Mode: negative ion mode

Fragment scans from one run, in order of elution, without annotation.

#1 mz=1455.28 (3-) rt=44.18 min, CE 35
1434.19;999
1433.02;843
1427.40;754
1416.09;629
1426.62;579
1428.07;572
1422.55;571
1417.20;539
1428.93;454
1423.39;424

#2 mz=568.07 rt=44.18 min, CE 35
347.89;999
207.01;204
304.09;132
521.73;82
522.86;57
510.91;32
520.74;29
508.89;28
218.82;25
348.90;24

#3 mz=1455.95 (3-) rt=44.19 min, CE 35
1434.18;999
1426.84;692
1427.78;682
1433.11;675
1416.86;599
1422.80;481
1423.72;473
1428.63;456
1429.25;350
1435.10;332

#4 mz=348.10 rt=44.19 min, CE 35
303.98;999
206.94;986
290.85;290
305.09;195
207.98;136
291.91;26
292.84;25

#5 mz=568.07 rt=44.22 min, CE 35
347.84;999
206.92;170
304.04;160
521.37;82
500.61;74
348.90;55
549.01;39
508.85;38
484.08;34
218.93;33

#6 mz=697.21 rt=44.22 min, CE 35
653.10;999
599.37;875
619.04;683
347.99;673
592.93;554
600.52;423
594.11;317
537.94;275
640.79;273
304.16;263

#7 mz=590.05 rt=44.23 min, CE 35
448.78;999
522.82;641
304.13;566
207.11;446
531.86;419
449.77;166
544.59;160
542.04;122
520.26;113
519.48;110

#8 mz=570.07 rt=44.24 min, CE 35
347.87;999
348.87;311
206.97;201
303.98;140
349.90;85
502.84;61
527.22;59
500.72;50
523.83;44
522.82;38

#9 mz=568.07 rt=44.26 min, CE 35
347.78;999
206.99;249
304.13;133
522.80;57
521.89;49
508.96;44
520.88;39
499.74;37
500.88;33
348.84;32

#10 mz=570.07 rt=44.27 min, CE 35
347.84;999
348.87;500
206.98;301
502.89;174
523.38;147
500.77;144
304.10;129
349.88;120
524.08;117
522.48;101

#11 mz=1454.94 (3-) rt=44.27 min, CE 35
1434.14;999
1427.88;959
1422.29;937
1426.85;757
1433.14;726
1416.61;571
1429.04;560
1432.27;434
1412.97;420
1423.08;401

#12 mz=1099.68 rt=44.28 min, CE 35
1041.32;999
1051.55;310
1052.51;226
1053.54;193
1030.57;182
857.44;180
482.50;165
1050.82;155
936.23;139
1007.33;123

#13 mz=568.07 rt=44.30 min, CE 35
347.81;999
304.11;205
207.02;180
348.76;51
500.33;35
305.11;35
523.43;30
520.89;27
522.11;27
322.88;25

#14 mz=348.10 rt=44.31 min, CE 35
207.02;999
304.00;920
290.83;257
305.01;164
208.11;112
291.88;20

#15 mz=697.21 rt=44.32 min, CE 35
653.18;999
347.89;531
593.02;474
640.92;258
599.27;233
207.01;225
618.98;199
638.65;155
653.88;133
304.12;130

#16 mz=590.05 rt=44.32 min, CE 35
448.92;999
531.89;663
304.07;646
206.99;570
522.80;334
450.05;298
543.96;169
543.11;91
532.83;70
460.74;70

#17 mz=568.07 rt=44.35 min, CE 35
347.94;999
207.03;162
304.20;141
347.29;101
521.54;54
500.66;51
510.92;44
522.53;40
218.97;35
324.90;35

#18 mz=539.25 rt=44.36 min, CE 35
495.10;999
496.89;42
470.10;37
520.87;30
496.02;30
348.77;25

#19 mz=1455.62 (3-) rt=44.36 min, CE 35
1433.75;999
1434.49;834
1427.16;818
1432.89;737
1416.98;699
1413.09;604
1429.19;550
1426.23;538
1421.71;514
1416.18;484

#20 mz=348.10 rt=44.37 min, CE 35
304.00;999
206.98;970
290.90;291
304.99;193
208.10;111
292.91;27
291.86;24

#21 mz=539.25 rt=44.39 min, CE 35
495.06;999
492.82;25
480.70;22
482.80;21

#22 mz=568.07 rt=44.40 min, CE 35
347.82;999
206.88;160
304.17;149
521.92;84
522.93;51
218.94;47
348.88;40
432.85;33
416.35;26
325.00;26

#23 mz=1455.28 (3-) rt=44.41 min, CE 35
1427.80;999
1433.44;722
1422.54;649
1417.00;646
1432.58;611
1426.91;586
1412.84;583
1434.32;575
1419.22;513
1428.82;493

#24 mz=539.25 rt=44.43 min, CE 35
495.02;999

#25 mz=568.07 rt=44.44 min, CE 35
347.87;999
206.98;178
304.06;134
500.41;90
522.86;61
218.99;47
498.71;42
521.92;40
520.79;37
549.85;24

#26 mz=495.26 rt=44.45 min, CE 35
435.11;999
453.19;434
436.14;257
454.24;156
403.86;83
447.88;31
449.89;25
450.79;22
350.66;22

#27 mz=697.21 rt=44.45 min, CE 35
653.03;999
347.78;805
592.95;723
599.38;621
619.13;523
538.10;329
206.96;328
650.44;306
640.80;272
593.94;270

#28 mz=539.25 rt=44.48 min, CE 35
495.14;999

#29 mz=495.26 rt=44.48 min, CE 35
435.20;999
453.20;503
436.19;234
454.22;85
404.04;55
448.94;26

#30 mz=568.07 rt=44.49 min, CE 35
347.79;999
304.10;188
207.04;134
521.47;103
348.76;74
510.68;64
432.80;32
522.69;31
500.41;30
433.86;26

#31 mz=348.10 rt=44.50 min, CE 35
304.01;999
207.02;900
290.84;260
305.00;181
208.04;126
291.88;26

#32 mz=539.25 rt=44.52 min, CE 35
495.06;999

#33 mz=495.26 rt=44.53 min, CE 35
435.12;999
453.21;464
436.08;236
454.27;108
403.96;56
447.69;43
448.90;35
291.29;21

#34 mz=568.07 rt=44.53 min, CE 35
347.77;999
207.06;174
303.99;163
521.65;65
520.81;58
508.91;48
348.93;41
218.98;31
510.90;23
500.95;22

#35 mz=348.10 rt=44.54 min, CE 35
206.99;999
304.09;939
290.82;241
305.07;185
208.05;122
291.94;21

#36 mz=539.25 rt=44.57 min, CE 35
495.07;999

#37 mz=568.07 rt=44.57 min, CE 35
347.78;999
207.06;184
304.03;130
218.92;78
348.94;74
500.72;40
521.89;34
522.70;34
506.20;26
499.18;25

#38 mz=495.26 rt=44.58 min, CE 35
435.14;999
453.14;642
436.17;327
403.97;139
454.15;136
426.85;61
448.01;50
273.21;40
449.40;31
350.90;31

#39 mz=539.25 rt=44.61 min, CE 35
495.04;999
492.80;20

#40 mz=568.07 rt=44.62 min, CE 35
347.88;999
206.98;217
303.96;178
521.24;57
218.98;27
509.96;24
508.91;23
324.93;23
348.83;22
499.97;20

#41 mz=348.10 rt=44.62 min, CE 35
304.01;999
206.94;980
290.87;305
305.09;216
208.04;147
292.89;44
291.97;26

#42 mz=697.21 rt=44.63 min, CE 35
347.87;999
652.99;995
592.97;623
618.98;592
599.28;567
640.58;450
537.84;360
600.38;360
206.92;279
304.13;268

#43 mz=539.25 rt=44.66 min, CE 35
495.00;999
496.78;90
491.72;46
480.99;33
402.88;32
495.77;29
470.63;24
520.85;22
381.09;21
303.72;21

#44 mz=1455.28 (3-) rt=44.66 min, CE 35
1434.47;999
1433.52;823
1422.78;819
1426.43;670
1427.82;667
1416.71;585
1415.85;528
1412.84;435
1432.18;401
1417.71;400

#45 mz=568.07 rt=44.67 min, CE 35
347.83;999
206.99;190
304.04;166
498.67;76
500.79;72
484.36;57
305.16;52
349.02;47
521.68;43
520.74;35

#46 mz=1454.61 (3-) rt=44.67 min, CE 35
1433.84;999
1434.62;860
1428.41;841
1432.89;779
1422.85;749
1427.52;707
1416.45;592
1417.26;515
1426.71;465
1421.91;446

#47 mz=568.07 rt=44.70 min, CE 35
347.86;999
304.01;211
207.04;211
500.87;95
218.96;60
498.71;57
521.83;54
500.08;42
508.72;38
551.07;38

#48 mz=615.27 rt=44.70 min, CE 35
571.10;999
567.89;72
572.15;69
569.10;37
546.58;23
547.60;22

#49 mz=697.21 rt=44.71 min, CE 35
347.96;999
599.33;991
593.14;720
594.12;625
653.02;579
618.78;506
600.44;489
538.01;390
640.76;374
651.55;294

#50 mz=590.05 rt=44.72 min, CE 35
448.97;999
304.04;685
531.91;672
207.04;629
522.69;518
449.82;277
532.90;275
520.50;214
544.05;198
543.09;194

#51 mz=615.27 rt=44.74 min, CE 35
571.15;999
572.13;79
567.79;65
568.54;27

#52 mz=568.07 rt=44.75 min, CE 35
347.89;999
207.07;214
304.04;172
510.69;42
521.86;37
508.87;27
415.83;27

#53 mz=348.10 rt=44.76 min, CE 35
304.00;999
207.00;951
290.90;270
305.04;193
207.98;137
292.81;43
291.84;29
306.02;25

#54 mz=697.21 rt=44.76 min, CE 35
652.98;999
599.28;919
347.92;729
593.04;691
640.87;601
537.96;491
651.16;457
600.18;398
618.97;298
457.21;270

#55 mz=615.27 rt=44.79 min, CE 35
571.09;999
572.19;68
567.74;31

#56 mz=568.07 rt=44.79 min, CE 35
347.82;999
207.08;184
304.07;97
521.74;62
510.85;57
324.71;47
433.07;44
498.61;40
218.92;40
500.49;38

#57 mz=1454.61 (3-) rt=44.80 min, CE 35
1433.77;999
1427.36;888
1434.74;735
1416.25;714
1428.39;685
1422.83;679
1417.22;515
1421.91;510
1432.97;461
1426.48;457

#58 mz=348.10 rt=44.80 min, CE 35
304.00;999
206.99;950
290.81;298
305.01;174
207.98;141
292.89;20

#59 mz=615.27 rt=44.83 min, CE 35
571.13;999
572.19;80
567.73;32

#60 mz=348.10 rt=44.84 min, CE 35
304.00;999
207.00;990
290.86;275
304.95;201
208.03;111
291.87;21
